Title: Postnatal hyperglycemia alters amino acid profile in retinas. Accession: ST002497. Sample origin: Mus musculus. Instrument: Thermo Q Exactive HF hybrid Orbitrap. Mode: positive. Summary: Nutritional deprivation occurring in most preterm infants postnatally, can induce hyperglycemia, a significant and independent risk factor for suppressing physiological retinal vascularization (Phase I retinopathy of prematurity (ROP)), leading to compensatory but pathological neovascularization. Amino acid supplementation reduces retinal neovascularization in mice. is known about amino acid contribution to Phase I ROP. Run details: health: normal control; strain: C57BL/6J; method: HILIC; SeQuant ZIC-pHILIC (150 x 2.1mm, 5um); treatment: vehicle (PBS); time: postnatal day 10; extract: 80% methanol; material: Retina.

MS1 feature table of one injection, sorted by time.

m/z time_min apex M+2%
244.1112 7.10 7.4e4 -
339.0299 7.10 5.4e4 -
455.1884 7.10 4.7e4 -
183.1854 7.10 4.6e4 -
329.0047 7.10 4.3e4 -
206.1020 7.12 1.7e5 -
196.9834 7.12 3.8e4 -
269.1240 7.14 2.8e5 -
139.0976 7.14 1.7e5 -
202.9913 7.14 1.0e5 -
128.0709 7.14 4.3e4 -
130.9668 7.16 5.7e4 -
174.0759 7.16 4.2e4 -
172.0966 7.18 2.5e5 -
128.9538 7.18 2.0e5 -
197.0779 7.18 1.2e5 -
250.0794 7.18 8.5e4 -
188.1643 7.18 5.6e4 -
162.9841 7.18 5.5e4 -
187.1261 7.18 4.2e4 -
275.1571 7.20 3.2e5 -
216.0581 7.22 6.2e4 -
158.0811 7.22 4.1e4 -
132.0739 7.24 2.1e5 -
176.0656 7.27 1.7e5 -
258.1081 7.27 1.3e5 -
235.9127 7.27 6.5e4 -
156.0766 7.27 4.2e4 -
235.0800 7.27 3.8e4 -
168.0766 7.29 4.3e5 -
124.0871 7.29 4.2e5 -
217.0680 7.29 1.8e5 -
188.1279 7.29 1.4e5 -
177.0878 7.29 7.2e4 -
233.9144 7.29 7.0e4 -
239.1024 7.29 5.4e4 -
193.0946 7.29 4.5e4 -
261.0431 7.29 4.3e4 -
132.1844 7.31 5.7e4 -
319.0543 7.31 5.2e4 -
154.0838 7.31 4.0e4 -
255.0948 7.31 3.7e4 -
107.9672 7.33 1.9e5 -
148.9933 7.33 5.4e4 -
313.0514 7.33 4.9e4 -
221.0918 7.33 4.5e4 -
192.9441 7.33 4.4e4 -
138.1156 7.35 4.1e5 -
122.0755 7.35 2.8e5 -
85.0291 7.35 2.6e5 -
204.0682 7.35 1.7e5 -
243.1699 7.35 1.6e5 -
370.2333 7.35 6.7e4 -
118.0502 7.35 5.6e4 -
76.0400 7.35 5.5e4 -
200.0454 7.35 5.1e4 -
210.0788 7.35 4.6e4 -
461.0246 7.35 4.5e4 -
174.1316 7.35 4.1e4 -
141.1233 7.35 4.1e4 -
241.0791 7.37 2.7e5 -
376.0472 7.37 2.2e5 -
122.0692 7.37 1.7e5 -
333.0993 7.37 7.4e4 -
292.0669 7.37 6.8e4 -
291.1586 7.37 5.3e4 -
209.0917 7.40 1.6e5 -
133.0990 7.40 1.4e5 -
139.0887 7.40 1.1e5 -
181.0394 7.40 8.2e4 -
290.9791 7.40 4.4e4 -
140.1252 7.40 4.1e4 -
309.0415 7.40 4.0e4 -
121.0966 7.42 1.7e5 -
350.1918 7.42 1.5e5 -
644.1281 7.42 1.3e5 -
308.0468 7.42 6.6e4 -
198.1236 7.42 4.7e4 -
343.1894 7.42 4.0e4 -
157.0606 7.42 3.9e4 -
269.0094 7.45 2.1e5 -
509.1604 7.45 1.2e5 -
413.1412 7.45 1.1e5 -
86.0825 7.45 9.7e4 -
139.1493 7.45 9.1e4 -
86.1118 7.45 7.4e4 -
123.0764 7.45 7.4e4 -
78.0668 7.45 5.3e4 -
576.1289 7.45 4.9e4 -
126.0775 7.45 3.7e4 -
139.0896 7.47 1.2e5 -
184.0605 7.47 5.4e4 -
205.1777 7.49 2.8e5 -
150.0774 7.52 4.0e4 -
190.0823 7.54 4.3e5 -
203.3181 7.54 1.5e5 -
200.0486 7.54 1.1e5 -
202.1189 7.54 8.8e4 -
115.4034 7.54 4.0e4 -
76.0763 7.57 2.3e5 -
204.9263 7.57 1.4e5 -
86.0324 7.57 1.4e5 -
203.3237 7.57 1.2e5 -
204.3245 7.57 1.0e5 -
130.0231 7.57 9.7e4 -
536.9445 7.57 7.1e4 -
271.0946 7.59 2.9e5 -
388.1347 7.59 2.6e5 -
204.9321 7.59 1.5e5 -
136.0638 7.59 1.3e5 -
126.0552 7.59 1.1e5 -
133.8407 7.59 8.4e4 -
160.0616 7.59 7.6e4 -
136.6029 7.59 7.0e4 -
88.3559 7.59 5.0e4 -
233.1129 7.62 2.5e5 -
203.9118 7.62 2.1e5 -
186.1125 7.62 1.2e5 -
353.4261 7.62 8.6e4 -
174.0760 7.62 8.5e4 -
69.8126 7.62 3.8e4 -
119.0354 7.64 4.7e5 -
314.1454 7.64 3.7e5 -
207.1301 7.64 3.2e5 -
480.1758 7.64 2.7e5 -
94.0405 7.64 1.7e5 -
269.3274 7.64 1.5e5 -
268.8460 7.64 1.3e5 -
144.0654 7.64 1.2e5 -
628.3185 7.64 1.1e5 -
439.1932 7.64 1.0e5 -
461.6179 7.64 8.7e4 -
203.7697 7.64 8.6e4 -
157.0772 7.64 8.2e4 -
115.4042 7.64 7.1e4 -
78.2668 7.64 6.6e4 -
537.3963 7.64 6.5e4 -
88.3567 7.64 6.0e4 -
137.4907 7.64 5.0e4 -
205.0734 7.66 2.9e5 -
300.1202 7.66 2.7e5 -
163.0730 7.66 2.0e5 -
186.9360 7.66 9.1e4 -
136.0376 7.66 8.4e4 -
904.7882 7.66 8.1e4 -
876.3195 7.66 7.3e4 -
373.1639 7.66 7.0e4 -
279.2531 7.66 6.8e4 -
168.0898 7.69 3.6e5 -
204.3346 7.69 1.7e5 -
295.0840 7.69 1.1e5 -
214.0990 7.69 1.0e5 -
545.1545 7.69 1.0e5 -
353.4300 7.69 8.6e4 -
102.0913 7.69 7.5e4 -
204.1881 7.69 7.2e4 -
100.5302 7.69 6.0e4 -
84.0814 7.69 5.7e4 -
198.1962 7.71 3.1e5 -
160.0967 7.71 2.1e5 -
194.0842 7.71 1.3e5 -
173.0919 7.71 1.3e5 -
222.7984 7.71 1.2e5 -
321.2019 7.73 2.3e5 -
117.1026 7.73 1.2e5 -
279.2500 7.73 8.3e4 -
282.1001 7.73 7.3e4 -
380.1308 7.75 2.0e5 -
106.0867 7.75 6.2e4 -
80.0501 7.78 6.4e4 -
186.9370 7.78 6.3e4 -
141.1232 7.78 5.8e4 -
100.5302 7.78 5.1e4 -
132.0752 7.80 3.1e5 -
575.1253 7.80 3.0e5 -
180.1455 7.80 1.4e5 -
91.1075 7.80 1.1e5 -
115.4045 7.80 6.0e4 -
315.1490 7.80 4.8e4 -
78.2669 7.80 4.7e4 -
356.1559 7.82 4.4e5 -
138.1156 7.82 4.0e5 -
130.0864 7.82 3.0e5 -
502.1577 7.82 2.7e5 -
172.0603 7.82 2.5e5 -
119.0660 7.82 1.7e5 -
373.0614 7.82 1.4e5 -
308.0469 7.82 1.3e5 -
343.1893 7.82 1.1e5 -
138.1218 7.82 8.5e4 -
390.1502 7.82 7.5e4 -
202.1798 7.82 5.5e4 -
402.1129 7.82 5.2e4 -
74.0873 7.82 4.2e4 -
350.2064 7.82 3.9e4 -
69.0706 7.84 1.9e5 -
327.1985 7.84 8.0e4 -
238.0989 7.84 4.4e4 -
320.1812 7.87 2.4e5 -
313.0514 7.87 2.1e5 -
581.1324 7.87 1.0e5 -
479.1493 7.87 9.8e4 -
118.4423 7.87 9.2e4 -
408.1488 7.87 8.1e4 -
309.0416 7.87 8.0e4 -
250.1559 7.87 7.5e4 -
320.2428 7.87 5.1e4 -
276.1548 7.87 4.5e4 -
235.1649 7.89 3.6e5 -
257.1466 7.89 1.7e5 -
70.0658 7.89 1.6e5 -
248.2192 7.89 1.1e5 -
117.7319 7.89 9.3e4 -
248.0773 7.89 8.9e4 -
291.1586 7.89 8.3e4 -
92.1267 7.89 6.6e4 -
88.0914 7.91 2.8e5 -
201.0867 7.91 2.1e5 -
211.0688 7.91 2.1e5 -
140.0681 7.91 9.3e4 -
227.1388 7.91 8.9e4 -
276.1074 7.91 7.8e4 -
118.4398 7.91 7.2e4 -
153.0707 7.91 6.4e4 -
418.1388 7.94 4.7e5 -
88.0617 7.94 2.2e5 -
139.0900 7.94 1.2e5 -
292.0667 7.94 9.5e4 -
129.0660 7.94 9.4e4 -
86.0829 7.94 9.0e4 -
290.9817 7.94 6.4e4 -
376.1011 7.94 6.4e4 -
236.1126 7.94 6.0e4 -
89.0732 7.94 5.2e4 -
393.1759 7.94 5.1e4 -
246.1080 7.94 4.4e4 -
495.1597 7.97 1.1e5 -
556.2179 7.97 4.8e4 -
280.1388 7.97 4.0e4 -
258.1085 7.97 3.7e4 -
278.6124 8.00 3.1e5 -
129.1023 8.00 2.4e5 -
118.1565 8.00 2.2e5 -
153.0572 8.00 1.3e5 -
338.1377 8.00 8.2e4 -
114.0552 8.00 5.4e4 -
136.0618 8.03 4.1e5 -
159.0275 8.03 2.9e5 -
120.0809 8.03 2.0e5 -
286.0963 8.03 1.9e5 -
150.1580 8.03 1.2e5 -
140.0471 8.03 1.2e5 -
341.1354 8.03 1.1e5 -
424.1525 8.03 9.8e4 -
218.1384 8.03 8.3e4 -
98.0718 8.03 7.8e4 -
419.1422 8.03 7.4e4 -
876.1185 8.03 7.0e4 -
110.0716 8.03 5.9e4 -
204.1420 8.03 4.9e4 -
437.1157 8.03 4.8e4 -
253.0063 8.03 4.4e4 -
875.9173 8.03 4.3e4 -
205.0452 8.05 2.7e5 -
156.0376 8.05 1.7e5 -
175.0712 8.05 1.2e5 -
128.0708 8.05 5.7e4 -
339.0583 8.05 4.6e4 -
118.1092 8.07 3.4e5 -
121.0399 8.07 2.6e5 -
194.0219 8.07 1.7e5 -
361.1456 8.07 1.6e5 -
107.0659 8.07 1.5e5 -
166.0532 8.07 7.3e4 -
500.7516 8.07 6.0e4 -
108.0604 8.07 4.4e4 -
228.0353 8.07 4.4e4 -
105.0009 8.07 4.1e4 -
150.5679 8.07 3.7e4 -
180.0767 8.07 3.7e4 -
203.1388 8.10 4.7e5 -
243.0527 8.10 4.7e5 10
118.0656 8.10 4.6e5 -
151.0554 8.10 2.9e5 -
431.1687 8.10 2.7e5 -
416.1846 8.10 2.6e5 -
87.0269 8.10 2.6e5 -
188.0233 8.10 2.1e5 -
170.0599 8.10 2.0e5 -
205.1519 8.10 1.7e5 -
155.0750 8.10 1.5e5 -
291.1003 8.10 1.3e5 -
354.1478 8.10 1.3e5 -
140.0443 8.10 1.2e5 -
130.0652 8.10 1.1e5 -
227.0635 8.10 1.0e5 -
134.0313 8.10 9.3e4 -
191.0845 8.10 8.8e4 -
157.0783 8.10 8.5e4 -
172.0401 8.10 7.9e4 -
142.0650 8.10 7.3e4 -
601.3348 8.10 7.1e4 -
189.0674 8.10 6.8e4 -
91.0403 8.10 6.5e4 -
160.0756 8.10 6.2e4 -
147.0764 8.10 6.1e4 -
236.0725 8.10 5.5e4 -
354.1324 8.10 4.7e4 -
105.0373 8.10 4.2e4 -
149.5510 8.10 3.9e4 -
132.0809 8.13 4.2e5 -
214.0906 8.13 3.9e5 -
206.0944 8.13 3.4e5 -
176.1280 8.13 2.6e5 -
156.1068 8.13 2.5e5 -
191.0547 8.13 2.5e5 -
133.0592 8.13 1.8e5 -
139.0794 8.13 1.8e5 -
157.0713 8.13 1.5e5 -
170.9696 8.13 1.1e5 -
250.0506 8.13 1.0e5 -
218.1133 8.13 1.0e5 -
93.0453 8.13 9.3e4 -
91.0548 8.13 5.0e4 -
115.0546 8.13 4.3e4 -
157.0646 8.13 4.2e4 -
360.1618 8.13 3.8e4 -
261.1442 8.15 1.9e5 -
295.1285 8.15 1.7e5 -
148.0429 8.15 1.1e5 -
200.1756 8.15 1.0e5 -
143.0729 8.15 1.0e5 -
193.0947 8.15 6.8e4 -
219.0762 8.15 6.6e4 -
336.0872 8.15 5.1e4 -
283.0741 8.15 5.1e4 -
270.0578 8.15 4.9e4 -
117.0576 8.15 4.5e4 -
104.0724 8.15 4.0e4 -
200.0359 8.15 3.8e4 -
228.0976 8.17 8.2e4 -
161.0917 8.17 6.1e4 -
99.0558 8.17 5.9e4 -
417.1882 8.17 5.5e4 -
213.0944 8.17 4.6e4 -
184.0715 8.17 4.3e4 -
174.1488 8.19 3.2e5 -
209.0183 8.19 1.7e5 -
160.1081 8.19 1.2e5 -
212.1502 8.19 8.1e4 -
231.0003 8.19 5.6e4 -
154.0261 8.19 4.5e4 -
143.0340 8.19 4.5e4 -
475.1327 8.19 4.4e4 -
400.2439 8.19 4.1e4 -
448.1825 8.21 2.2e5 -
235.0800 8.21 8.1e4 -
301.1704 8.21 7.8e4 -
275.1597 8.21 5.8e4 -
303.2162 8.21 3.7e4 -
534.1556 8.24 1.4e5 -
100.0511 8.24 9.3e4 -
470.1646 8.24 7.4e4 -
115.0757 8.24 3.7e4 -
187.0365 8.26 4.0e5 -
477.1626 8.26 2.6e5 -
113.0002 8.26 1.5e5 -
120.0658 8.26 7.3e4 -
227.1136 8.28 1.1e5 -
492.1465 8.28 6.8e4 -
76.0400 8.28 4.1e4 -
149.1002 8.28 4.0e4 -
138.0253 8.28 3.9e4 -
112.0720 8.33 2.6e5 -
111.0558 8.33 2.1e5 -
112.0291 8.33 1.9e5 -
244.0228 8.33 1.6e5 -
173.0420 8.33 1.1e5 -
222.0970 8.33 6.7e4 -
487.3688 8.33 4.5e4 -
199.0634 8.33 4.5e4 -
266.1517 8.33 4.2e4 -
512.1738 8.35 1.3e5 -
269.1068 8.35 4.9e4 -
282.0483 8.38 2.7e5 9
267.0713 8.38 5.0e4 -
113.1077 8.38 4.6e4 -
367.1432 8.38 4.4e4 -
120.1022 8.40 3.2e5 -
288.0563 8.40 3.0e5 -
194.0480 8.40 2.8e5 -
128.9536 8.40 1.7e5 -
348.0660 8.40 1.1e5 -
94.0406 8.40 8.1e4 -
235.9127 8.40 4.8e4 -
455.1806 8.42 1.7e5 -
95.0246 8.42 6.8e4 -
233.9145 8.42 5.2e4 -
191.1639 8.42 4.2e4 -
153.0770 8.42 4.0e4 -
